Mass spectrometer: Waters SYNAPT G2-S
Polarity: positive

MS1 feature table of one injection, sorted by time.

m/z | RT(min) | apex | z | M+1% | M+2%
784.5832 | 4.35 | 2.1e3 | - | - | -
385.1709 | 4.35 | 1.4e3 | - | - | -
254.1165 | 4.41 | 3.9e3 | - | - | -
784.5721 | 4.41 | 2.1e3 | - | - | -
552.2731 | 4.50 | 1.9e3 | - | - | -
677.1827 | 4.50 | 1.4e3 | - | - | -
326.3771 | 4.50 | 1.2e3 | - | - | -
360.2724 | 4.56 | 4.1e3 | - | - | -
361.2748 | 4.56 | 2.2e3 | - | - | -
634.1925 | 4.56 | 2.1e3 | - | - | -
137.1096 | 4.56 | 2.0e3 | - | - | -
198.9669 | 4.56 | 1.9e3 | - | - | -
484.2462 | 4.56 | 1.8e3 | - | - | -
835.2397 | 4.56 | 1.7e3 | - | - | -
181.0095 | 4.56 | 1.7e3 | - | - | -
137.2971 | 4.56 | 1.6e3 | - | - | -
579.2331 | 4.56 | 1.4e3 | - | - | -
159.1167 | 4.56 | 1.0e3 | - | - | -
557.2537 | 4.62 | 3.9e3 | - | - | -
502.2560 | 4.62 | 2.3e3 | - | - | -
518.2309 | 4.62 | 2.3e3 | - | - | -
352.1562 | 4.62 | 1.8e3 | - | - | -
648.3863 | 4.62 | 1.8e3 | - | - | -
420.2188 | 4.62 | 1.8e3 | - | - | -
503.2554 | 4.62 | 1.7e3 | - | - | -
743.2110 | 4.62 | 1.7e3 | - | - | -
137.3212 | 4.62 | 1.7e3 | - | - | -
651.1687 | 4.62 | 1.6e3 | - | - | -
169.0979 | 4.62 | 1.5e3 | - | - | -
199.1471 | 4.62 | 1.4e3 | - | - | -
667.1412 | 4.62 | 1.1e3 | - | - | -
211.1468 | 4.62 | 1.1e3 | - | - | -
159.0276 | 4.70 | 6.0e3 | - | - | -
212.9568 | 4.70 | 4.0e3 | - | - | -
235.0131 | 4.70 | 3.8e3 | - | - | -
381.2495 | 4.70 | 3.2e3 | - | - | -
137.0762 | 4.70 | 2.0e3 | - | - | -
701.4050 | 4.70 | 1.7e3 | - | - | -
500.2838 | 4.70 | 1.7e3 | - | - | -
409.2805 | 4.70 | 1.6e3 | - | - | -
196.9834 | 4.70 | 1.6e3 | - | - | -
627.5363 | 4.70 | 1.5e3 | 1 | 53 | -
227.1796 | 4.70 | 9.4e2 | - | - | -
231.2505 | 4.70 | 9.1e2 | - | - | -
241.1566 | 4.70 | 8.4e2 | - | - | -
547.1838 | 4.76 | 3.0e3 | - | - | -
137.1240 | 4.76 | 2.3e3 | - | - | -
531.2097 | 4.76 | 1.2e3 | - | - | -
309.0470 | 4.84 | 5.5e3 | - | - | -
497.3018 | 4.84 | 1.8e3 | - | - | -
483.2762 | 4.84 | 1.5e3 | - | - | -
782.5755 | 4.84 | 1.3e3 | - | - | -
721.4908 | 4.84 | 1.1e3 | - | - | -
586.2810 | 4.91 | 1.5e3 | - | - | -
175.0003 | 4.91 | 1.2e3 | - | - | -
500.2747 | 4.91 | 1.0e3 | - | - | -
213.1229 | 4.99 | 5.1e3 | - | - | -
722.5041 | 4.99 | 1.7e3 | - | - | -
291.0474 | 4.99 | 1.6e3 | - | - | -
209.1715 | 4.99 | 9.6e2 | - | - | -
305.1553 | 4.99 | 8.9e2 | - | - | -
234.0672 | 5.05 | 1.8e3 | - | - | -
458.4689 | 5.05 | 1.6e3 | - | - | -
486.4996 | 5.05 | 1.1e3 | - | - | -
608.2329 | 5.05 | 9.6e2 | - | - | -
336.0691 | 5.11 | 3.3e3 | - | - | -
196.1119 | 5.11 | 1.3e3 | - | - | -
431.2738 | 5.11 | 1.3e3 | - | - | -
181.1698 | 5.11 | 7.8e2 | - | - | -
296.2934 | 5.19 | 2.9e3 | - | - | -
343.2939 | 5.19 | 2.2e3 | - | - | -
324.3243 | 5.19 | 2.1e3 | - | - | -
550.6258 | 5.19 | 1.6e3 | - | - | -
240.2678 | 5.19 | 1.5e3 | - | - | -
371.3256 | 5.19 | 1.4e3 | - | - | -
552.3068 | 5.25 | 6.0e3 | 1 | 39 | -
165.1019 | 5.25 | 4.7e3 | - | - | -
563.2621 | 5.25 | 3.8e3 | - | - | -
663.4491 | 5.25 | 3.0e3 | 1 | 61 | -
687.1888 | 5.25 | 2.8e3 | - | - | -
580.3002 | 5.25 | 1.8e3 | - | - | -
166.1335 | 5.25 | 1.8e3 | - | - | -
152.0586 | 5.25 | 1.6e3 | - | - | -
526.3212 | 5.25 | 1.3e3 | - | - | -
195.1123 | 5.34 | 3.8e3 | - | - | -
415.0984 | 5.34 | 3.8e3 | - | - | -
828.2245 | 5.34 | 1.8e3 | - | - | -
334.3369 | 5.34 | 8.1e2 | - | - | -
517.2122 | 5.40 | 5.6e3 | 1 | 28 | -
717.2510 | 5.40 | 3.3e3 | - | - | -
818.2228 | 5.40 | 2.7e3 | 1 | 51 | -
783.1819 | 5.40 | 2.6e3 | - | - | -
848.2306 | 5.40 | 2.1e3 | - | - | -
330.2254 | 5.40 | 1.8e3 | - | - | -
793.2574 | 5.40 | 1.3e3 | - | - | -
221.0824 | 5.40 | 1.2e3 | - | - | -
467.1674 | 5.48 | 6.2e3 | - | - | -
533.1044 | 5.48 | 6.0e3 | - | - | -
643.1380 | 5.48 | 5.8e3 | 1 | 40 | -
525.2084 | 5.48 | 5.6e3 | 1 | 31 | -
841.2771 | 5.48 | 5.5e3 | 1 | 54 | -
725.2150 | 5.48 | 5.4e3 | 1 | 40 | -
319.1529 | 5.48 | 5.3e3 | - | - | -
723.2752 | 5.48 | 5.2e3 | - | - | -
567.1595 | 5.48 | 5.1e3 | 1 | 35 | -
665.1814 | 5.48 | 4.4e3 | 1 | 42 | -
593.2697 | 5.48 | 3.8e3 | 1 | 60 | -
469.1086 | 5.48 | 3.7e3 | - | - | -
163.0387 | 5.48 | 3.7e3 | - | - | -
633.1015 | 5.48 | 3.6e3 | 1 | 34 | -
713.2137 | 5.48 | 3.6e3 | - | - | -
485.0806 | 5.48 | 3.6e3 | - | - | -
551.1847 | 5.48 | 3.5e3 | - | - | -
631.1391 | 5.48 | 3.4e3 | - | - | -
715.1734 | 5.48 | 3.2e3 | - | - | -
449.1567 | 5.48 | 3.1e3 | - | - | -
341.0639 | 5.48 | 3.1e3 | - | - | -
835.1788 | 5.48 | 3.0e3 | - | - | -
109.1014 | 5.48 | 2.9e3 | - | - | -
155.0820 | 5.48 | 2.7e3 | - | - | -
825.1389 | 5.48 | 2.7e3 | - | - | -
811.2658 | 5.48 | 2.5e3 | - | - | -
121.0285 | 5.48 | 2.4e3 | - | - | -
823.1806 | 5.48 | 2.1e3 | - | - | -
555.2192 | 5.48 | 2.1e3 | - | - | -
333.1681 | 5.48 | 2.0e3 | - | - | -
495.1611 | 5.48 | 2.0e3 | - | - | -
509.1795 | 5.48 | 2.0e3 | - | - | -
711.1783 | 5.48 | 1.9e3 | - | - | -
149.0597 | 5.48 | 1.9e3 | - | - | -
517.1670 | 5.48 | 1.7e3 | - | - | -
631.2277 | 5.48 | 1.6e3 | - | - | -
252.1698 | 5.48 | 1.4e3 | - | - | -
757.1822 | 5.48 | 1.3e3 | - | - | -
165.0684 | 5.48 | 1.3e3 | - | - | -
282.0499 | 5.48 | 9.1e2 | - | - | -
661.1405 | 5.54 | 4.6e3 | 1 | 50 | -
786.5959 | 5.54 | 4.5e3 | 1 | 49 | -
784.5756 | 5.54 | 4.0e3 | 1 | 43 | -
747.2639 | 5.54 | 2.3e3 | 1 | 45 | -
834.5929 | 5.54 | 1.9e3 | - | - | -
762.2006 | 5.54 | 1.7e3 | 1 | 72 | -
578.2367 | 5.54 | 1.7e3 | - | - | -
837.2395 | 5.54 | 1.4e3 | - | - | -
211.1072 | 5.60 | 5.5e3 | - | - | -
355.0682 | 5.60 | 5.4e3 | 1 | 37 | 22
796.5178 | 5.60 | 3.7e3 | - | - | -
314.0906 | 5.60 | 3.2e3 | - | - | -
193.0969 | 5.60 | 3.0e3 | - | - | -
393.1566 | 5.60 | 2.8e3 | - | - | -
429.0853 | 5.60 | 2.6e3 | 1 | 39 | -
341.0165 | 5.60 | 2.5e3 | - | - | -
334.0833 | 5.60 | 2.5e3 | - | - | -
125.1072 | 5.60 | 2.2e3 | - | - | -
810.5987 | 5.60 | 2.0e3 | - | - | -
151.0866 | 5.60 | 1.9e3 | - | - | -
301.2834 | 5.60 | 1.5e3 | - | - | -
503.1039 | 5.60 | 1.2e3 | - | - | -
327.1989 | 5.60 | 1.1e3 | - | - | -
415.0344 | 5.60 | 1.1e3 | - | - | -
297.2159 | 5.60 | 9.0e2 | - | - | -
208.1690 | 5.68 | 5.9e3 | - | - | -
508.2997 | 5.68 | 5.8e3 | - | - | -
552.2686 | 5.68 | 4.6e3 | - | - | -
187.1438 | 5.68 | 4.6e3 | - | - | -
102.0915 | 5.68 | 4.0e3 | - | - | -
385.2718 | 5.68 | 3.9e3 | - | - | -
644.3720 | 5.68 | 3.6e3 | - | - | -
642.3575 | 5.68 | 3.1e3 | - | - | -
106.0500 | 5.68 | 3.1e3 | - | - | -
564.2648 | 5.68 | 2.7e3 | - | - | -
618.2778 | 5.68 | 2.7e3 | - | - | -
708.1247 | 5.68 | 2.3e3 | - | - | -
592.2608 | 5.68 | 2.3e3 | - | - | -
634.2457 | 5.68 | 1.9e3 | - | - | -
323.1953 | 5.68 | 1.9e3 | - | - | -
310.2003 | 5.68 | 1.5e3 | - | - | -
406.3757 | 5.68 | 7.5e2 | - | - | -
374.2528 | 5.74 | 2.2e3 | - | - | -
280.0954 | 5.74 | 2.0e3 | - | - | -
441.2379 | 5.74 | 1.9e3 | - | - | -
322.2112 | 5.74 | 1.4e3 | - | - | -
640.3421 | 5.74 | 1.3e3 | - | - | -
221.1378 | 5.74 | 7.5e2 | - | - | -
616.3425 | 5.83 | 6.0e3 | - | - | -
173.0921 | 5.83 | 3.3e3 | - | - | -
599.5003 | 5.83 | 1.8e3 | - | - | -
308.1838 | 5.83 | 1.7e3 | - | - | -
361.3634 | 5.83 | 1.3e3 | - | - | -
138.0540 | 5.89 | 5.9e3 | - | - | -
269.2252 | 5.89 | 5.2e3 | - | - | -
835.2324 | 5.89 | 4.8e3 | 1 | 52 | -
613.1781 | 5.89 | 3.1e3 | - | - | -
762.2128 | 5.89 | 3.0e3 | - | - | -
287.2356 | 5.89 | 2.6e3 | - | - | -
697.2111 | 5.89 | 2.6e3 | - | - | -
317.0615 | 5.89 | 2.6e3 | - | - | -
155.0103 | 5.89 | 2.2e3 | - | - | -
226.1432 | 5.89 | 8.0e2 | - | - | -
422.2684 | 5.89 | 7.0e2 | - | - | -
286.3094 | 5.89 | 6.8e2 | - | - | -
609.1597 | 5.89 | 6.4e2 | - | - | -
581.3051 | 5.97 | 6.2e3 | - | - | -
563.2934 | 5.97 | 5.6e3 | - | - | -
120.0810 | 5.97 | 4.4e3 | - | - | -
637.2694 | 5.97 | 3.7e3 | - | - | -
169.0969 | 5.97 | 1.5e3 | - | - | -
166.0861 | 5.97 | 1.4e3 | - | - | -
161.1070 | 5.97 | 1.3e3 | - | - | -
702.4059 | 5.97 | 1.3e3 | - | - | -
304.1737 | 5.97 | 1.2e3 | - | - | -
217.1044 | 5.97 | 1.1e3 | - | - | -
431.2746 | 5.97 | 9.9e2 | - | - | -
443.1311 | 5.97 | 7.4e2 | - | - | -
657.0727 | 5.97 | 6.2e2 | - | - | -
373.2712 | 6.03 | 4.9e3 | 1 | 26 | -
125.0709 | 6.03 | 3.9e3 | - | - | -
258.2780 | 6.03 | 3.1e3 | - | - | -
199.1074 | 6.03 | 2.5e3 | - | - | -
137.0707 | 6.03 | 2.4e3 | - | - | -
118.0862 | 6.03 | 2.1e3 | - | - | -
447.2474 | 6.03 | 1.8e3 | - | - | -
551.3027 | 6.03 | 1.3e3 | - | - | -
709.1245 | 6.03 | 1.2e3 | - | - | -
224.1271 | 6.03 | 1.0e3 | - | - | -
627.5299 | 6.03 | 9.9e2 | - | - | -
144.1016 | 6.03 | 8.0e2 | - | - | -
840.3879 | 6.03 | 6.8e2 | - | - | -
611.2551 | 6.09 | 5.1e3 | - | - | -
266.1363 | 6.09 | 2.3e3 | - | - | -
180.1490 | 6.09 | 2.1e3 | - | - | -
792.1617 | 6.09 | 2.1e3 | - | - | -
783.1417 | 6.09 | 1.7e3 | - | - | -
688.1997 | 6.09 | 1.7e3 | - | - | -
550.6256 | 6.09 | 1.5e3 | - | - | -
509.3569 | 6.09 | 1.5e3 | - | - | -
306.1629 | 6.09 | 1.1e3 | - | - | -
661.1089 | 6.09 | 1.1e3 | - | - | -
240.2680 | 6.09 | 1.1e3 | - | - | -
349.1825 | 6.09 | 1.0e3 | - | - | -
231.2503 | 6.09 | 7.4e2 | - | - | -
631.1104 | 6.17 | 5.1e3 | 1 | 56 | 19
227.1851 | 6.17 | 3.9e3 | - | - | -
365.1552 | 6.17 | 3.7e3 | - | - | -
321.1298 | 6.17 | 3.4e3 | - | - | -
164.0561 | 6.17 | 3.3e3 | - | - | -
309.2157 | 6.17 | 2.1e3 | - | - | -
114.8933 | 6.17 | 1.7e3 | - | - | -
598.3317 | 6.17 | 1.4e3 | - | - | -
305.1551 | 6.17 | 1.1e3 | - | - | -
261.1301 | 6.17 | 1.1e3 | - | - | -
375.2128 | 6.17 | 9.7e2 | - | - | -
246.1227 | 6.23 | 3.9e3 | - | - | -
721.5018 | 6.23 | 3.5e3 | - | - | -
409.1811 | 6.23 | 3.3e3 | - | - | -
277.1038 | 6.23 | 2.0e3 | - | - | -
402.1571 | 6.23 | 1.7e3 | - | - | -
460.2480 | 6.23 | 1.4e3 | - | - | -
397.2247 | 6.23 | 1.4e3 | - | - | -
404.1587 | 6.23 | 1.2e3 | - | - | -
314.1487 | 6.23 | 1.1e3 | - | - | -
250.1367 | 6.23 | 1.1e3 | - | - | -
814.2018 | 6.23 | 9.2e2 | - | - | -
334.3362 | 6.23 | 8.0e2 | - | - | -
807.2880 | 6.23 | 6.9e2 | - | - | -
141.0660 | 6.31 | 3.5e3 | - | - | -
358.1681 | 6.31 | 2.6e3 | - | - | -
231.0852 | 6.31 | 2.4e3 | - | - | -
123.0553 | 6.31 | 2.4e3 | - | - | -
127.1229 | 6.31 | 2.1e3 | - | - | -
194.1175 | 6.31 | 9.0e2 | - | - | -
548.2937 | 6.38 | 4.3e3 | - | - | -
244.1534 | 6.38 | 2.9e3 | - | - | -
441.2374 | 6.38 | 2.0e3 | - | - | -
580.3377 | 6.38 | 1.3e3 | - | - | -
747.1634 | 6.38 | 1.2e3 | - | - | -
497.2337 | 6.38 | 1.1e3 | - | - | -
307.1152 | 6.46 | 6.1e3 | - | - | -
269.2254 | 6.46 | 5.3e3 | - | - | -
498.2799 | 6.46 | 4.6e3 | - | - | -
480.2698 | 6.46 | 3.9e3 | - | - | -
287.2360 | 6.46 | 3.7e3 | - | - | -
421.2689 | 6.46 | 3.3e3 | - | - | -
645.2943 | 6.46 | 2.7e3 | - | - | -
681.2355 | 6.46 | 2.1e3 | - | - | -
363.2860 | 6.46 | 2.0e3 | - | - | -
229.1537 | 6.46 | 2.0e3 | - | - | -
742.2947 | 6.46 | 1.8e3 | - | - | -
793.1614 | 6.46 | 1.2e3 | - | - | -
449.1565 | 6.46 | 6.5e2 | - | - | -
635.0578 | 6.52 | 5.7e3 | - | - | -
611.2564 | 6.52 | 5.5e3 | - | - | -
619.0862 | 6.52 | 5.0e3 | - | - | -
595.2808 | 6.52 | 4.1e3 | - | - | -
337.2724 | 6.52 | 3.6e3 | - | - | -
235.0131 | 6.52 | 2.9e3 | - | - | -
579.2889 | 6.52 | 2.1e3 | - | - | -
633.2382 | 6.52 | 1.8e3 | - | - | -
393.2376 | 6.52 | 1.5e3 | - | - | -
225.1595 | 6.52 | 1.0e3 | - | - | -
767.2973 | 6.52 | 9.4e2 | - | - | -
327.1392 | 6.52 | 8.6e2 | - | - | -
412.2826 | 6.58 | 3.1e3 | - | - | -
458.3446 | 6.58 | 1.9e3 | - | - | -
744.2252 | 6.58 | 9.6e2 | - | - | -
328.1730 | 6.58 | 9.3e2 | - | - | -
823.1792 | 6.58 | 8.3e2 | - | - | -
706.1279 | 6.66 | 4.7e3 | - | - | -
631.1091 | 6.66 | 3.6e3 | - | - | -
599.2625 | 6.66 | 3.4e3 | - | - | -
731.3413 | 6.66 | 2.7e3 | - | - | -
775.3660 | 6.66 | 2.6e3 | - | - | -
687.3147 | 6.66 | 2.6e3 | - | - | -
290.1952 | 6.66 | 2.3e3 | - | - | -
819.3934 | 6.66 | 2.1e3 | - | - | -
453.2077 | 6.66 | 1.7e3 | - | - | -
451.1336 | 6.66 | 9.9e2 | - | - | -
751.2293 | 6.66 | 7.6e2 | - | - | -
467.1852 | 6.72 | 4.0e3 | - | - | -
643.1854 | 6.72 | 1.4e3 | - | - | -
423.1601 | 6.80 | 5.8e3 | - | - | -
807.2980 | 6.80 | 7.7e2 | - | - | -
836.2421 | 6.80 | 7.5e2 | - | - | -
166.0858 | 6.86 | 6.2e3 | - | - | -
335.1083 | 6.86 | 5.9e3 | - | - | -
226.0231 | 6.86 | 5.6e3 | - | - | -
210.0495 | 6.86 | 5.5e3 | - | - | -
595.3460 | 6.86 | 1.2e3 | - | - | -
641.1861 | 6.86 | 9.0e2 | - | - | -
785.3024 | 6.86 | 7.9e2 | - | - | -
348.3250 | 6.86 | 6.7e2 | - | - | -
282.0483 | 6.94 | 6.1e3 | - | - | -
150.0774 | 6.94 | 6.0e3 | - | - | -
317.0916 | 6.94 | 5.2e3 | - | - | -
282.1181 | 6.94 | 4.8e3 | - | - | -
266.0733 | 6.94 | 4.2e3 | - | - | -
361.0603 | 6.94 | 3.7e3 | - | - | -
230.0954 | 6.94 | 1.4e3 | - | - | -
792.1663 | 6.94 | 1.4e3 | - | - | -
126.0234 | 6.94 | 1.3e3 | - | - | -
155.0815 | 7.00 | 4.8e3 | - | - | -
142.0651 | 7.00 | 4.4e3 | - | - | -
782.1445 | 7.00 | 3.7e3 | - | - | -
143.0727 | 7.00 | 3.7e3 | - | - | -
456.3294 | 7.00 | 3.2e3 | - | - | -
457.2677 | 7.00 | 2.7e3 | - | - | -
701.4043 | 7.00 | 2.5e3 | - | - | -
663.4513 | 7.00 | 1.2e3 | - | - | -
429.2366 | 7.00 | 1.1e3 | - | - | -
618.0798 | 7.00 | 1.1e3 | - | - | -
514.5362 | 7.00 | 9.8e2 | - | - | -
133.0852 | 7.00 | 9.8e2 | - | - | -
356.0703 | 7.00 | 6.8e2 | - | - | -
178.1430 | 7.00 | 6.7e2 | - | - | -
643.1384 | 7.07 | 4.4e3 | 1 | 30 | -
785.3926 | 7.07 | 3.7e3 | - | - | -
555.1223 | 7.07 | 2.9e3 | - | - | -
495.1225 | 7.07 | 2.3e3 | - | - | -
112.1119 | 7.07 | 2.0e3 | - | - | -
134.1177 | 7.07 | 1.4e3 | - | - | -
823.1699 | 7.07 | 1.0e3 | - | - | -
543.1204 | 7.07 | 8.1e2 | - | - | -
593.3310 | 7.07 | 7.9e2 | - | - | -
700.0608 | 7.07 | 7.0e2 | - | - | -
675.0415 | 7.07 | 6.9e2 | - | - | -
278.1306 | 7.15 | 5.8e3 | - | - | -
212.9781 | 7.15 | 5.6e3 | - | - | -
249.1338 | 7.15 | 5.3e3 | - | - | -
841.2762 | 7.15 | 5.3e3 | 1 | 46 | -
469.1077 | 7.15 | 4.5e3 | 1 | 27 | -
381.2501 | 7.15 | 4.3e3 | - | - | -
792.1542 | 7.15 | 4.1e3 | - | - | -
514.3318 | 7.15 | 3.7e3 | - | - | -
529.1079 | 7.15 | 3.6e3 | - | - | -
534.2929 | 7.15 | 3.4e3 | - | - | -
711.1796 | 7.15 | 3.2e3 | - | - | -
721.1464 | 7.15 | 3.0e3 | - | - | -
703.1372 | 7.15 | 2.9e3 | - | - | -
533.1768 | 7.15 | 2.8e3 | - | - | -
691.1383 | 7.15 | 2.8e3 | - | - | -
661.1544 | 7.15 | 2.6e3 | 1 | 49 | -
631.1398 | 7.15 | 2.4e3 | - | - | -
803.2264 | 7.15 | 2.3e3 | - | - | -
581.1725 | 7.15 | 2.3e3 | - | - | -
661.1364 | 7.15 | 2.1e3 | - | - | -
811.2662 | 7.15 | 2.0e3 | - | - | -
116.0708 | 7.15 | 2.0e3 | - | - | -
743.2110 | 7.15 | 2.0e3 | - | - | -
129.1384 | 7.15 | 1.9e3 | - | - | -
551.1855 | 7.15 | 1.8e3 | - | - | -
308.2162 | 7.15 | 1.8e3 | - | - | -
593.1733 | 7.15 | 1.8e3 | - | - | -
589.1086 | 7.15 | 1.7e3 | - | - | -
631.2270 | 7.15 | 1.7e3 | - | - | -
409.2789 | 7.15 | 1.6e3 | - | - | -
673.0437 | 7.15 | 1.6e3 | - | - | -
757.1850 | 7.15 | 1.5e3 | - | - | -
237.1328 | 7.15 | 1.5e3 | - | - | -
774.2177 | 7.15 | 1.4e3 | - | - | -
796.5213 | 7.15 | 1.3e3 | - | - | -
